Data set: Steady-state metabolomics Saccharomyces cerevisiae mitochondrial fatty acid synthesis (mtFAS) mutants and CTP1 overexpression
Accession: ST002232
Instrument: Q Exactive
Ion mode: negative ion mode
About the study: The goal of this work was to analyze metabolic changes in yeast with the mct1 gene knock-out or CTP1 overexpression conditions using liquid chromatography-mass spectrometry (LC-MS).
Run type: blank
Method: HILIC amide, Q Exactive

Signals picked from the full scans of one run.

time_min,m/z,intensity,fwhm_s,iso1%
3.65,186.042,2.8e6,3,-
3.65,197.058,2.6e6,2,-
3.65,276.100,2.6e6,2,-
3.65,282.111,2.5e6,1,-
3.65,235.074,2.4e6,2,-
3.65,119.037,2.3e6,3,-
3.65,198.042,2.3e6,2,-
3.65,250.084,2.3e6,2,-
3.65,227.069,2.3e6,2,-
3.65,167.036,2.3e6,1,-
3.65,124.015,2.2e6,2,-
3.65,253.084,2.2e6,2,-
3.65,240.089,2.2e6,2,-
3.65,103.018,2.2e6,2,-
3.65,267.100,2.1e6,3,-
3.65,168.032,2.0e6,3,-
3.65,263.105,2.0e6,2,-
3.65,120.061,2.0e6,7,-
3.65,268.095,2.0e6,3,-
3.65,176.058,1.9e6,7,-
3.65,239.069,1.9e6,3,-
3.65,119.049,1.9e6,3,-
3.65,185.071,1.9e6,3,-
3.65,279.111,1.9e6,2,-
3.65,244.084,1.8e6,7,-
3.65,280.095,1.8e6,2,-
3.65,189.042,1.7e6,7,-
3.65,133.056,1.7e6,4,-
3.65,136.015,1.7e6,3,-
3.65,209.058,1.6e6,2,-
3.65,140.026,1.6e6,2,-
3.65,137.047,1.6e6,3,-
3.65,164.066,1.6e6,4,-
3.65,183.031,1.6e6,3,-
3.65,291.111,1.5e6,2,-
3.65,174.031,1.5e6,3,-
3.65,294.111,1.5e6,4,-
3.65,183.042,1.5e6,2,-
3.65,175.026,1.5e6,4,-
3.65,224.058,1.5e6,2,-
3.65,305.127,1.4e6,2,-
3.65,262.084,1.4e6,3,-
3.65,290.116,1.4e6,2,-
3.65,236.094,1.4e6,3,-
3.65,238.073,1.4e6,3,-
3.65,215.057,1.4e6,6,-
3.65,128.026,1.4e6,4,-
3.65,303.111,1.4e6,3,-
3.65,226.085,1.4e6,4,-
3.65,216.052,1.3e6,3,-
3.65,197.047,1.3e6,3,-
3.65,137.060,1.3e6,2,-
3.65,261.089,1.2e6,4,-
3.65,125.055,1.2e6,3,-
3.65,180.032,1.5e6,4,-
3.65,112.986,1.5e6,3,-
3.65,221.058,1.4e6,2,-
3.65,211.063,1.4e6,2,-
3.66,82.030,6.6e6,2,-
3.66,82.041,6.1e6,3,-
3.66,106.046,2.9e6,3,-
3.66,106.047,2.1e6,3,-
3.67,106.037,5.6e6,2,-
3.68,107.038,5.2e6,4,-
3.68,106.045,4.8e6,3,-
3.68,121.028,3.9e6,3,-
3.68,121.056,1.7e6,4,-
3.68,97.005,2.3e6,4,-
3.70,134.895,3.8e6,1,-
3.71,82.030,5.9e6,4,-
3.71,120.061,2.2e6,2,-
3.71,106.005,1.5e6,6,-
3.71,271.095,1.2e6,3,-
3.72,131.041,3.4e6,3,-
3.72,179.094,1.5e6,1,-
3.74,120.021,7.4e6,1,-
3.74,141.021,5.3e6,1,-
3.74,144.020,3.7e6,1,-
3.74,131.041,3.7e6,1,-
3.74,238.085,3.5e6,1,-
3.74,118.005,2.8e6,1,-
3.74,102.010,2.2e6,1,-
3.74,106.036,1.7e6,2,-
3.74,194.047,1.4e6,2,-
3.74,183.042,1.3e6,4,-
3.75,182.047,7.7e6,1,-
3.75,147.031,7.4e6,1,-
3.75,159.031,6.7e6,1,-
3.75,170.047,6.5e6,1,-
3.75,121.028,3.6e6,1,-
3.75,212.058,3.0e6,2,-
3.75,186.042,2.6e6,1,-
3.75,108.040,2.6e6,1,-
3.75,235.074,2.5e6,1,-
3.75,145.016,2.4e6,2,-
3.75,198.042,2.2e6,1,-
3.75,129.033,2.0e6,1,-
3.75,130.029,1.9e6,1,-
3.75,226.093,1.7e6,2,-
3.75,121.056,1.7e6,3,-
3.75,209.058,1.7e6,2,-
3.75,279.111,1.6e6,2,-
3.75,305.127,1.4e6,2,-
3.75,243.100,3.2e6,2,-
3.75,267.100,1.9e6,2,-
3.75,254.116,1.6e6,2,-
3.76,107.038,4.8e6,1,-
3.76,82.030,4.0e6,1,-
3.76,131.041,2.6e6,1,-
3.76,141.021,2.5e6,1,-
3.76,121.029,2.3e6,1,-
3.76,97.005,1.8e6,1,-
3.79,82.030,4.8e6,2,-
3.80,147.031,7.1e6,2,-
3.80,94.041,2.0e6,4,-
3.80,106.004,1.3e6,1,-
3.81,142.041,7.4e6,2,-
3.81,82.030,7.1e6,3,-
3.81,182.047,7.0e6,2,12
3.81,170.047,6.4e6,2,-
3.81,115.030,6.3e6,2,-
3.81,82.041,6.2e6,3,-
3.81,108.021,5.6e6,2,-
3.81,117.021,5.2e6,2,-
3.81,104.026,5.0e6,2,-
3.81,81.046,4.4e6,3,-
3.81,146.055,4.4e6,2,-
3.81,190.073,4.4e6,2,-
3.81,144.020,3.3e6,2,-
3.81,146.047,3.0e6,2,-
3.81,195.068,3.0e6,2,-
3.81,97.005,3.0e6,2,-
3.81,106.046,2.8e6,2,-
3.81,145.016,2.7e6,2,-
3.81,176.047,2.6e6,2,-
3.81,102.010,2.5e6,2,-
3.81,119.037,2.5e6,2,-
3.81,124.015,2.5e6,2,-
3.81,174.042,2.4e6,2,-
3.81,197.058,2.3e6,2,-
3.81,186.042,2.2e6,2,-
3.81,129.033,2.1e6,2,-
3.81,198.042,2.0e6,2,-
3.81,154.041,2.0e6,2,-
3.81,103.018,1.9e6,2,-
3.81,156.032,1.9e6,2,-
3.81,149.036,1.8e6,2,-
3.81,120.061,1.8e6,2,-
3.81,103.031,1.7e6,2,-
3.81,136.015,1.6e6,2,-
3.81,101.000,1.6e6,2,-
3.81,184.071,1.5e6,2,-
3.81,262.084,1.5e6,2,-
3.81,215.069,1.4e6,2,-
3.81,148.071,1.3e6,15,-
3.81,106.078,1.3e6,2,-
3.81,194.047,1.3e6,2,-
3.81,236.094,1.2e6,2,-
3.81,173.058,1.2e6,2,-
3.81,191.094,2.4e6,2,-
3.82,252.100,6.0e6,2,-
3.82,223.074,5.5e6,2,-
3.82,141.021,5.0e6,2,-
3.82,241.084,3.6e6,2,-
3.82,264.100,3.5e6,2,-
3.82,185.047,3.5e6,2,-
3.82,251.105,3.3e6,2,-
3.82,266.116,3.1e6,2,-
3.82,243.100,3.1e6,2,-
3.82,238.085,2.9e6,2,-
3.82,226.073,2.9e6,2,-
3.82,162.031,2.6e6,2,-
3.82,222.078,2.6e6,2,-
3.82,189.042,2.4e6,2,-
3.82,208.063,2.3e6,2,-
3.82,240.100,2.3e6,2,-
3.82,227.069,2.1e6,2,-
3.82,253.084,2.1e6,2,-
3.82,239.069,1.9e6,2,-
3.82,187.082,1.9e6,2,-
3.82,282.110,1.8e6,2,-
3.82,218.068,1.8e6,2,-
3.82,114.010,1.7e6,2,-
3.82,278.116,1.7e6,2,-
3.82,142.016,1.7e6,2,-
3.82,183.042,1.6e6,2,-
3.82,291.111,1.6e6,2,-
3.82,279.111,1.5e6,2,-
3.82,158.060,1.5e6,2,-
3.82,268.095,1.4e6,2,-
3.82,269.115,1.4e6,2,-
3.82,209.058,1.4e6,2,-
3.82,180.032,1.4e6,2,-
3.82,221.058,1.4e6,2,-
3.82,209.083,1.4e6,2,-
3.82,201.042,1.2e6,2,-
3.82,106.030,1.2e6,2,-
3.82,94.005,1.2e6,2,-
3.82,160.015,1.2e6,2,-
3.82,271.095,1.2e6,1,-
3.82,281.115,1.2e6,2,-
3.82,319.142,1.2e6,2,-
3.84,106.037,2.4e6,1,-
3.84,106.035,1.4e6,5,-
3.84,117.021,4.8e6,2,-
3.84,264.100,3.9e6,6,-
3.84,213.078,2.2e6,11,-
3.84,217.073,1.6e6,1,-
3.84,215.057,1.3e6,6,-
3.85,170.047,7.0e6,6,-
3.85,200.058,5.4e6,6,-
3.85,121.028,4.0e6,6,-
3.85,249.089,3.5e6,2,-
3.85,278.116,3.1e6,3,-
3.85,145.016,2.8e6,6,-
3.85,253.084,2.7e6,3,-
3.85,156.032,2.6e6,2,-
3.85,209.058,2.6e6,1,-
3.85,276.100,2.6e6,3,-
3.85,279.111,2.5e6,2,-
3.85,305.127,2.3e6,2,-
3.85,291.111,2.1e6,3,-
3.85,167.036,2.1e6,3,-
3.85,168.032,2.0e6,2,-
3.85,303.111,2.0e6,2,-
3.85,293.127,1.7e6,2,-
3.85,194.047,1.7e6,2,-
3.85,251.068,1.6e6,2,-
3.85,277.095,1.5e6,2,-
3.85,265.084,1.5e6,2,-
3.85,140.026,1.4e6,2,-
3.85,169.039,1.4e6,2,-
3.85,344.137,1.4e6,3,-
3.85,279.100,1.4e6,2,-
3.85,185.066,1.3e6,3,-
3.85,289.095,1.2e6,4,-
3.85,252.089,1.2e6,2,-
3.85,292.095,1.2e6,4,-
3.86,82.041,6.0e6,1,-
3.86,134.895,5.1e6,1,-
3.86,144.020,3.1e6,6,-
3.86,112.986,3.0e6,1,-
3.86,224.058,1.5e6,2,-
3.86,81.046,4.5e6,3,-
3.88,106.045,4.4e6,2,-
3.88,103.018,1.8e6,2,-
3.89,91.033,2.2e6,10,-
3.89,102.010,3.0e6,3,-
3.89,114.010,2.0e6,3,-
3.89,142.016,1.3e6,3,-
3.90,124.015,3.3e6,2,-
3.90,133.016,2.3e6,2,-
3.90,97.005,2.0e6,3,-
3.90,90.013,1.5e6,2,-
3.90,108.034,1.4e6,2,-
3.91,82.030,7.5e6,6,-
3.91,82.041,7.3e6,4,-
3.91,159.031,6.9e6,4,-
3.91,223.074,6.0e6,6,-
3.91,81.046,4.7e6,2,-
3.91,141.021,4.3e6,4,-
3.91,158.055,4.0e6,6,-
3.91,144.044,3.4e6,4,-
3.91,118.005,3.0e6,6,-
3.91,238.085,3.0e6,2,-
3.91,197.058,2.8e6,3,-
3.91,77.014,2.4e6,6,-
3.91,129.034,2.4e6,6,-
3.91,171.031,2.2e6,6,-
3.91,208.063,2.2e6,6,-
3.91,235.074,2.0e6,2,-
3.91,199.082,1.9e6,6,-
3.91,134.056,1.7e6,2,-
3.91,130.029,1.5e6,3,-
3.91,128.026,1.4e6,6,-
3.91,137.047,1.4e6,4,-
3.91,123.031,1.4e6,4,-
3.91,174.031,1.3e6,4,-
3.91,180.032,1.3e6,2,-
3.91,303.111,1.2e6,2,-
3.91,135.971,1.8e6,2,-
3.91,112.986,1.4e6,2,-
3.92,92.029,1.3e6,5,-
3.92,106.048,1.3e6,3,-
3.94,162.079,4.6e6,2,-
3.94,227.105,4.5e6,8,-
3.94,243.100,3.4e6,2,-
3.94,138.031,2.4e6,5,-
3.94,149.083,2.1e6,3,-
3.94,176.094,2.0e6,6,-
3.94,123.068,1.8e6,6,-
3.94,317.126,1.4e6,2,-
3.94,216.053,1.3e6,2,-
3.94,254.105,1.2e6,5,-
3.94,170.047,7.0e6,1,-
3.94,211.074,6.7e6,2,-
3.94,117.021,6.4e6,1,-
3.94,82.041,6.2e6,3,-
3.94,141.021,4.7e6,1,-
3.94,158.036,4.7e6,2,-
3.94,121.028,4.6e6,2,-
3.94,164.047,4.2e6,2,-
3.94,132.021,4.0e6,1,-
3.94,190.073,3.9e6,2,-
3.94,135.031,3.8e6,2,-
3.94,102.010,3.7e6,1,-
3.94,144.020,3.6e6,2,-
3.94,106.046,3.5e6,1,-
3.94,160.063,3.2e6,2,-
3.94,185.047,3.2e6,2,-
3.94,132.061,3.0e6,10,-
3.94,191.058,2.6e6,2,-
3.94,97.041,2.6e6,12,-
3.94,77.014,2.6e6,6,-
3.94,124.015,2.6e6,1,-
3.94,235.074,2.5e6,2,-
3.94,119.049,2.4e6,2,-
3.94,145.016,2.3e6,1,-
3.94,133.016,2.3e6,1,-
3.94,250.084,2.3e6,2,-
3.94,122.056,2.3e6,2,-
3.94,198.042,2.3e6,1,-
3.94,186.042,2.2e6,1,-
3.94,227.069,2.2e6,2,-
3.94,121.056,2.0e6,2,-
3.94,103.018,1.9e6,1,-
3.94,267.100,1.8e6,2,-
3.94,171.031,1.8e6,1,-
3.94,189.042,1.7e6,2,-
3.94,177.042,1.6e6,2,-
3.94,175.026,1.6e6,1,-
3.94,197.047,1.6e6,1,-
3.94,165.042,1.5e6,10,-
3.94,106.036,1.5e6,2,-
3.94,244.084,1.4e6,2,-
3.94,238.093,1.4e6,1,-
3.94,106.049,1.3e6,2,-
3.94,145.060,1.3e6,2,-
3.94,294.111,1.3e6,2,-
3.94,280.131,1.2e6,2,-
3.94,186.086,1.2e6,2,-
3.94,106.035,1.2e6,1,-
3.96,106.005,1.8e6,5,-
3.99,82.041,6.3e6,2,-
3.99,106.038,5.5e6,3,-
3.99,106.045,5.2e6,3,-
3.99,131.041,3.1e6,5,-
3.99,106.047,1.4e6,2,-
3.99,82.030,5.8e6,4,-
4.00,83.024,2.3e6,2,-
4.03,86.025,1.2e6,2,-
4.04,124.015,1.7e6,2,-
4.04,110.044,1.7e6,9,-
4.04,82.041,5.4e6,2,-
4.04,148.063,3.0e6,8,-
4.04,230.068,1.7e6,4,-
4.07,82.041,6.6e6,2,-
4.07,120.061,1.7e6,2,-
4.07,283.264,1.9e6,7,-
4.10,170.047,7.4e6,3,8
4.10,159.031,7.0e6,3,-
4.10,211.074,7.0e6,9,-
4.10,117.021,6.7e6,3,-
4.10,82.030,6.6e6,4,-
4.10,214.073,6.2e6,7,-
4.10,252.100,6.0e6,2,-
4.10,202.073,6.0e6,7,-
4.10,223.074,5.9e6,3,-
4.10,177.078,5.9e6,15,-
4.10,200.058,5.4e6,7,-
4.10,188.058,5.4e6,4,-
4.10,141.021,5.1e6,3,-
4.10,181.052,4.6e6,3,-
4.10,187.074,4.3e6,2,-
4.10,81.046,4.1e6,7,-
4.10,228.089,4.0e6,8,-
4.10,264.100,3.6e6,6,-
4.10,238.084,3.6e6,1,-
4.10,199.074,3.6e6,9,-
4.10,146.047,3.4e6,3,-
4.10,224.094,3.4e6,5,-
4.10,144.020,3.3e6,3,-
4.10,148.063,3.2e6,8,-
4.10,212.058,3.1e6,7,-
4.10,226.073,3.0e6,12,-
4.10,119.036,2.9e6,1,-
4.10,266.116,2.9e6,9,-
4.10,197.058,2.8e6,3,-
4.10,174.042,2.8e6,3,-
4.10,186.042,2.6e6,3,-
4.10,114.010,2.3e6,1,-
4.10,176.058,2.2e6,4,-
4.10,129.046,2.2e6,6,-
4.10,276.100,2.2e6,8,-
4.10,198.042,2.1e6,4,-
4.10,171.031,2.1e6,3,-
4.10,240.100,2.0e6,9,-
4.10,156.032,2.0e6,4,-
4.10,209.058,2.0e6,3,-
4.10,279.111,1.9e6,4,-
